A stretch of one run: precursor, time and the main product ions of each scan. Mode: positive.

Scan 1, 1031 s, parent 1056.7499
strong (>30%): 133.086
medium (5-30%): 131.070 134.089 175.096 177.112
weak (<5%): 90.063 117.091 178.115

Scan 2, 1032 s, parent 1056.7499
strong (>30%): 856.756 857.690
medium (5-30%): 855.744 1039.844
weak (<5%): 813.672

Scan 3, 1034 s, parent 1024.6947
strong (>30%): 807.531 825.614
medium (5-30%): 719.622 767.704 989.808
weak (<5%): 235.137 265.181 279.117 323.297 353.308 367.338 397.328 455.399 485.413 499.455 543.573 587.447 631.485 675.600 723.615 737.553 763.567

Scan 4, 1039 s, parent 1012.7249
strong (>30%): 133.086
medium (5-30%): 90.063 131.070 134.089 177.112
weak (<5%): 91.064 117.091 135.090 178.115

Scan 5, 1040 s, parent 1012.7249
strong (>30%): 812.677 813.623
medium (5-30%): 811.646 995.739
weak (<5%): 769.627

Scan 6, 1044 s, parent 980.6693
strong (>30%): 763.543 781.579 945.785
medium (5-30%): 411.309
weak (<5%): 235.081 265.256 279.161 323.220 367.318 397.361 455.344 499.366 543.458 587.383 675.524 719.557 723.587 737.571 963.856

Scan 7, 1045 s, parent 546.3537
strong (>30%): 184.010 528.427
medium (5-30%): 468.921 475.395 529.431

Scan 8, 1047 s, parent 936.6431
strong (>30%): 719.457 737.469 901.791
medium (5-30%): 543.388 631.466 675.548 873.603
weak (<5%): 221.102 235.131 265.109 279.149 309.244 353.184 367.176 411.299 455.341 499.307 679.481 872.738 919.735

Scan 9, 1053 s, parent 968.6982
strong (>30%): 767.611 768.587 769.559
medium (5-30%): 950.716
weak (<5%): 724.528 951.769

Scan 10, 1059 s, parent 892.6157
strong (>30%): 675.422 693.455 857.793
medium (5-30%): 235.029 367.238 587.415 631.452 635.480
weak (<5%): 265.103 279.082 309.254 323.175 411.227 455.263 499.391 543.381 649.445 857.161 874.568 875.771

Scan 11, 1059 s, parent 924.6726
strong (>30%): 133.086
medium (5-30%): 90.063 119.117 126.086 131.070 134.089 139.160 177.112 178.961 184.072 270.270 531.371 622.712 891.886

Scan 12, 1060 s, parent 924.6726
strong (>30%): 723.601 724.581 725.549
medium (5-30%): 906.656 907.712
weak (<5%): 680.569

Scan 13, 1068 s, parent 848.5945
strong (>30%): 631.433 649.450 813.664
medium (5-30%): 235.106 279.115 367.303 411.293 499.368 543.375 587.409 830.672
weak (<5%): 221.075 265.229 309.285 323.184 353.280 455.284 591.548 605.520 812.822 831.751

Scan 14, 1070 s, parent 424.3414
strong (>30%): 245.262 263.252 269.177 365.318
medium (5-30%): 147.127 149.078 157.009 161.111 163.163 165.109 167.140 175.101 179.112 189.227 241.216 255.166 267.269 281.197 283.248 295.254 309.243 407.426

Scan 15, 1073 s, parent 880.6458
strong (>30%): 133.086
medium (5-30%): 131.070 134.089 177.112 184.073
weak (<5%): 90.063 91.063 117.091 135.090 178.115

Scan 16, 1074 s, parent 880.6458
strong (>30%): 680.560 681.538
medium (5-30%): 679.565 862.755 863.763
weak (<5%): 636.546 637.520

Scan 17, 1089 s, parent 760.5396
strong (>30%): 103.039 133.086 184.073
medium (5-30%): 131.070 147.065 175.096 177.112 191.091
weak (<5%): 103.075 125.000 163.096 235.117

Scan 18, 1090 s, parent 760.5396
strong (>30%): 543.359 561.406 725.600
medium (5-30%): 184.005 235.072 279.125 323.142 367.247 411.301 455.316 499.450 503.399 743.623
weak (<5%): 177.002 221.093 515.421

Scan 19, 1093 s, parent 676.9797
strong (>30%): 133.086 177.112
medium (5-30%): 102.067 124.080 131.070 134.089 155.099 178.115 199.125 221.139
weak (<5%): 117.091 146.093 175.097 184.073

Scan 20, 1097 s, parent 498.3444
strong (>30%): 184.073 185.077 186.078
weak (<5%): 104.107

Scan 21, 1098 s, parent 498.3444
strong (>30%): 183.994 185.015 480.401
medium (5-30%): 185.986 398.099 478.470
weak (<5%): 481.554

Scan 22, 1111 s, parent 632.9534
strong (>30%): 133.086 177.112
medium (5-30%): 102.067 124.080 131.070 134.089 146.094 155.099 175.096 178.115 184.073 199.125 221.138
weak (<5%): 117.091

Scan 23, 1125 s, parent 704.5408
strong (>30%): 133.086 184.073 521.343
medium (5-30%): 90.063 103.075 134.089 135.090 177.112 178.115 645.337
weak (<5%): 131.070 539.455

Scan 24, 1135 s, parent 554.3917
strong (>30%): 496.401
medium (5-30%): 337.270 355.117 413.352 447.402 488.267 519.429 537.480
weak (<5%): 536.448

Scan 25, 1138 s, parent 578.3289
strong (>30%): 502.868 518.376 519.403 560.345
medium (5-30%): 184.037 322.030 390.402 437.449 462.419 488.341 497.229 520.436 526.763 536.409 561.470 569.643
weak (<5%): 240.204 265.273 323.806 470.682 475.284 535.438

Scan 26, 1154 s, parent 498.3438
strong (>30%): 184.069 479.480 480.458
medium (5-30%): 104.068 185.052 186.038
weak (<5%): 105.090 478.551

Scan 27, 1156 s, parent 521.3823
strong (>30%): 133.086 177.112
medium (5-30%): 102.067 104.107 124.080 146.093 155.099 184.073 199.125 221.138 265.164
weak (<5%): 131.070

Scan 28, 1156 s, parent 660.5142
strong (>30%): 133.086 184.073
medium (5-30%): 134.089 135.090 177.112 557.219 575.231
weak (<5%): 90.063 103.075 178.115 601.251

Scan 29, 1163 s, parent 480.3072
strong (>30%): 420.259
medium (5-30%): 125.000 163.015 164.019 181.026 184.073 419.255 421.261
weak (<5%): 182.029 240.240

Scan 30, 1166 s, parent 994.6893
strong (>30%): 763.576 781.557 959.761
medium (5-30%): 279.195 499.410 675.575
weak (<5%): 235.135 309.322 323.289 367.232 397.401 411.260 543.471 587.537 631.542 719.485 723.644 737.669 780.269 891.784 935.752

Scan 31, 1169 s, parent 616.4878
strong (>30%): 133.086 433.292 557.284
medium (5-30%): 90.063 103.075 134.089 135.090 177.112 178.115 416.257 417.259
weak (<5%): 147.102 179.117 221.138 262.079 415.257 513.190

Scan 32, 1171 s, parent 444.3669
strong (>30%): 144.982 265.255 367.351 385.343
medium (5-30%): 102.980 144.110 227.136 247.229 255.255 269.240 283.240 290.330 297.228 311.239 426.179 427.147
weak (<5%): 135.072 157.175 167.108 177.190 241.171 338.283

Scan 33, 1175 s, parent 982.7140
strong (>30%): 768.603 769.574
medium (5-30%): 767.606 965.760
weak (<5%): 725.673

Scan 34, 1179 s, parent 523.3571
strong (>30%): 184.020 505.453
medium (5-30%): 185.016 415.998
weak (<5%): 504.439

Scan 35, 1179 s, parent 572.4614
strong (>30%): 133.086 184.073
medium (5-30%): 90.063 134.089 135.090 146.982 177.112 178.115 179.117 371.228 372.232 373.233
weak (<5%): 103.075 104.107 221.138 329.206 513.264

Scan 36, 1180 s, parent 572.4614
strong (>30%): 371.302 372.295 373.287 554.495 555.524
medium (5-30%): 184.007
weak (<5%): 177.069

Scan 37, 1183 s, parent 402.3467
strong (>30%): 342.302 343.303
medium (5-30%): 84.952 240.247 341.325
weak (<5%): 239.177 241.203

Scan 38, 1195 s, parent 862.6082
strong (>30%): 631.420 649.448 827.657
medium (5-30%): 235.051 411.164 499.285 587.435 591.467 844.648
weak (<5%): 279.109 309.243 323.218 367.247 455.262 543.439 605.445 826.616 845.686

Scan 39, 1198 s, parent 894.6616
strong (>30%): 680.521 681.484
medium (5-30%): 679.514 877.754
weak (<5%): 637.543 876.642

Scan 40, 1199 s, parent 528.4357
strong (>30%): 328.226 329.219 511.374
medium (5-30%): 327.206

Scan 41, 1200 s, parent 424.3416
strong (>30%): 365.317 406.339 407.400
medium (5-30%): 161.117 175.221 189.230 221.197 239.224 245.197 255.225 269.253 281.316 283.327 295.320 297.155 309.261 366.401 382.385
weak (<5%): 133.110 151.124 179.156 207.215

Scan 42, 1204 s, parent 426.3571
strong (>30%): 367.324
medium (5-30%): 157.090 227.150 241.127 247.222 255.141 265.239 269.187 283.197 297.209 311.245 325.265
weak (<5%): 209.230 213.232 366.418

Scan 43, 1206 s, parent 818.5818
strong (>30%): 587.425 605.420 783.683
medium (5-30%): 235.076 279.114 411.276 455.287 499.341 543.378 547.411 800.673
weak (<5%): 177.040 265.149 323.278 367.256 561.434 633.711 782.827 801.766

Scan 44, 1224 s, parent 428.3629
strong (>30%): 368.375 369.368
medium (5-30%): 242.169 247.224 255.203 256.170 265.275 266.296 269.259 270.237 271.260 283.298 284.223 285.299 297.242 298.249 299.248 311.302 312.294 313.259 326.272 367.335

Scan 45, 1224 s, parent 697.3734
strong (>30%): 184.073 611.323 639.320
medium (5-30%): 133.086 185.076 369.182 433.147 513.354 514.355 583.258 638.357 697.371
weak (<5%): 130.074 146.983 160.867 164.053 275.140 308.878 309.054 418.355 525.260 673.986

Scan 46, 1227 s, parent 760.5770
strong (>30%): 133.086 184.073
medium (5-30%): 131.070 177.112
weak (<5%): 175.096

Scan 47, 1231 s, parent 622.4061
strong (>30%): 184.001 496.385
medium (5-30%): 604.500
weak (<5%): 481.378 566.386

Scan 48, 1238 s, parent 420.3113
strong (>30%): 311.236 385.404 402.399 403.273
medium (5-30%): 107.117 163.066 236.205 289.237 290.116 293.244 307.230 308.225 343.197 350.353 360.158 362.261 363.217 379.109 390.845 398.078 403.876 411.469

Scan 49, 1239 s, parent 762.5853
strong (>30%): 133.086 184.073
medium (5-30%): 90.063 134.089 135.090 177.112 178.116 185.076
weak (<5%): 131.070

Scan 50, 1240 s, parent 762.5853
strong (>30%): 548.406 549.395
medium (5-30%): 547.389 744.590 745.596
weak (<5%): 504.392

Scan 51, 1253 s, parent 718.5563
strong (>30%): 133.086 184.073
medium (5-30%): 90.063 134.089 177.112 178.115
weak (<5%): 131.070 135.090

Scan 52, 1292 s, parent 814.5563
strong (>30%): 778.718 796.651
medium (5-30%): 500.341 629.702 753.619
weak (<5%): 184.048 755.617 797.535

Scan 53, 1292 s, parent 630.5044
strong (>30%): 133.086 134.089 177.112
medium (5-30%): 90.063 135.090 178.115 184.073 221.138 415.253 416.256 417.259
weak (<5%): 179.116 372.232

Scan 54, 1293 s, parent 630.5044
strong (>30%): 415.336 416.303 417.284
medium (5-30%): 612.497 613.553

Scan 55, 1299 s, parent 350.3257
strong (>30%): 332.393 333.355
medium (5-30%): 151.086 178.105 308.145 315.258
weak (<5%): 83.071 196.186 213.185 254.201 290.221 314.372

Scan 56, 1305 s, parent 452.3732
strong (>30%): 273.333 291.314 297.226 323.300 379.374 393.351 435.482
medium (5-30%): 167.146 175.166 177.210 179.203 189.080 203.211 207.177 217.201 255.197 269.179 283.224 295.208 309.304 311.272 434.500

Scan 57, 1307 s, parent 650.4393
strong (>30%): 184.005 633.583
medium (5-30%): 307.281 632.605

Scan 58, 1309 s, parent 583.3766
strong (>30%): 375.777 432.951 476.530 533.582
medium (5-30%): 184.153 216.099 298.193 334.911 376.405 517.631
weak (<5%): 325.721 391.876 426.704 442.424 513.782 565.469

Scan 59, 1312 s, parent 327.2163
strong (>30%): 71.036 133.065 251.091 309.363
medium (5-30%): 89.042 109.142 175.033 177.063 187.199 197.201 201.169 221.261 239.216 247.254 267.216 268.240 271.297 277.179 285.212 291.310 305.837 318.125

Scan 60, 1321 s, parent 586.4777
strong (>30%): 133.086 134.089
medium (5-30%): 135.090 177.112 178.115 179.117 371.227 372.230 373.232
weak (<5%): 221.138 284.178 328.204 329.205 586.470

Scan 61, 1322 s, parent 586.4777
strong (>30%): 371.320 372.311 373.280 569.601
medium (5-30%): 390.457 568.801
weak (<5%): 133.101

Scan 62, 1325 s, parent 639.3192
strong (>30%): 611.420
medium (5-30%): 369.186 583.343 621.461
weak (<5%): 433.248

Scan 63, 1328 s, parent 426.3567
strong (>30%): 367.299
medium (5-30%): 156.983 227.096 241.103 247.224 255.147 265.235 269.152 283.232 297.223 311.228 325.293 408.451
weak (<5%): 149.050 163.137 181.169 195.120 417.815

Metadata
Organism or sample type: Papio anubis
Instrument: LTQ Orbitrap Velos (Thermo Scientific)
Material: fetal cardiac tissue
Study: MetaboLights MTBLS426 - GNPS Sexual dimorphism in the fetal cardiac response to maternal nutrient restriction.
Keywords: Papio anubis
